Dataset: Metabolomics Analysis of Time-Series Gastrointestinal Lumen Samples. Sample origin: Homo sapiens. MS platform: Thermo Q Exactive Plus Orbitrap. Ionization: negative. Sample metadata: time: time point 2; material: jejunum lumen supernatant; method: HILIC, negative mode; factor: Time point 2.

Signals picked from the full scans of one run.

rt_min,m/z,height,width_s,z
5.59,140.984,1.1e5,3,-
5.60,146.937,2.5e5,1,-
5.60,102.947,1.0e5,4,-
5.61,392.231,1.6e5,2,1
5.61,140.984,1.2e5,1,-
5.61,100.932,2.8e5,7,-
5.62,115.013,6.0e4,7,-
5.62,248.079,7.7e4,3,2
5.63,116.927,4.3e5,3,-
5.63,129.018,2.4e5,4,1
5.63,177.039,1.7e5,3,1
5.63,140.984,1.2e5,1,-
5.63,223.045,2.7e5,3,1
5.63,215.013,2.4e5,3,1
5.63,102.955,1.1e5,1,-
5.64,115.013,7.7e4,1,-
5.64,84.007,1.1e5,5,-
5.64,142.997,8.9e4,4,-
5.64,159.003,8.7e4,5,-
5.66,115.013,9.4e4,6,-
5.66,140.993,8.9e4,5,-
5.67,98.905,8.1e4,2,-
5.67,146.937,2.7e5,4,-
5.67,512.344,1.1e5,2,1
5.67,111.007,5.4e4,19,-
5.68,197.067,1.3e5,3,1
5.68,84.007,9.9e4,1,-
5.68,429.249,8.3e4,2,1
5.68,356.254,2.7e5,2,1
5.68,140.984,1.3e5,4,-
5.68,197.807,9.7e4,16,-
5.68,257.818,8.3e4,13,-
5.68,255.821,7.8e4,13,-
5.68,195.809,7.3e4,17,-
5.68,392.231,5.6e4,2,1
5.70,136.893,5.5e4,4,-
5.71,98.905,8.7e4,2,-
5.71,116.927,4.7e5,3,-
5.71,177.061,5.7e4,2,-
5.72,146.937,2.6e5,4,-
5.72,201.025,8.6e4,8,-
5.72,189.930,6.0e4,118,-
5.72,61.987,4.0e5,4,-
5.72,140.984,1.2e5,2,-
5.72,158.019,6.0e4,9,-
5.73,116.927,4.7e5,1,-
5.73,94.923,1.2e5,8,-
5.74,151.025,2.4e5,1,-
5.75,140.984,1.3e5,2,-
5.75,129.018,2.7e5,3,-
5.76,297.118,6.0e4,4,1
5.76,287.089,5.9e4,4,-
5.76,129.018,2.8e5,5,1
5.77,102.955,1.2e5,2,-
5.77,464.276,1.0e5,1,1
5.77,101.023,6.3e4,45,-
5.78,116.927,4.7e5,1,-
5.79,277.155,3.5e5,3,1
5.80,94.923,1.2e5,7,-
5.81,116.927,4.7e5,2,-
5.81,146.937,2.9e5,2,-
5.81,157.035,1.8e5,3,1
5.81,102.947,1.1e5,9,-
5.82,98.905,8.5e4,4,-
5.82,190.927,3.4e5,126,-
5.82,140.984,1.3e5,2,-
5.82,161.841,6.9e4,45,-
5.83,116.927,4.6e5,1,-
5.83,146.937,2.8e5,8,1
5.83,140.984,1.3e5,1,-
5.83,180.898,1.1e5,95,-
5.85,189.856,6.5e4,29,-
5.85,269.099,6.4e4,2,-
5.86,116.927,4.6e5,1,-
5.86,140.984,1.4e5,2,-
5.86,342.238,9.7e4,2,1
5.88,61.987,3.8e5,6,-
5.88,415.234,8.2e4,2,1
5.89,129.018,8.9e4,2,-
5.89,140.984,1.4e5,1,-
5.90,136.908,6.4e4,68,-
5.90,311.139,2.4e5,2,1
5.90,481.243,1.2e5,2,1
5.91,116.927,4.6e5,2,-
5.91,99.007,6.9e4,6,-
5.92,140.984,1.3e5,2,-
5.92,84.007,1.3e5,16,-
5.92,129.018,8.7e4,7,-
5.92,98.905,8.4e4,4,-
5.92,136.893,5.3e4,6,-
5.93,94.923,1.4e5,20,-
5.93,116.927,4.7e5,1,-
5.93,201.033,1.1e5,3,-
5.94,209.065,2.4e5,3,1
5.94,98.905,8.7e4,17,-
5.94,102.955,1.5e5,13,-
5.94,199.036,3.3e5,3,1
5.96,342.238,4.2e5,2,1
5.96,447.260,8.6e4,2,1
5.96,378.215,6.7e4,2,1
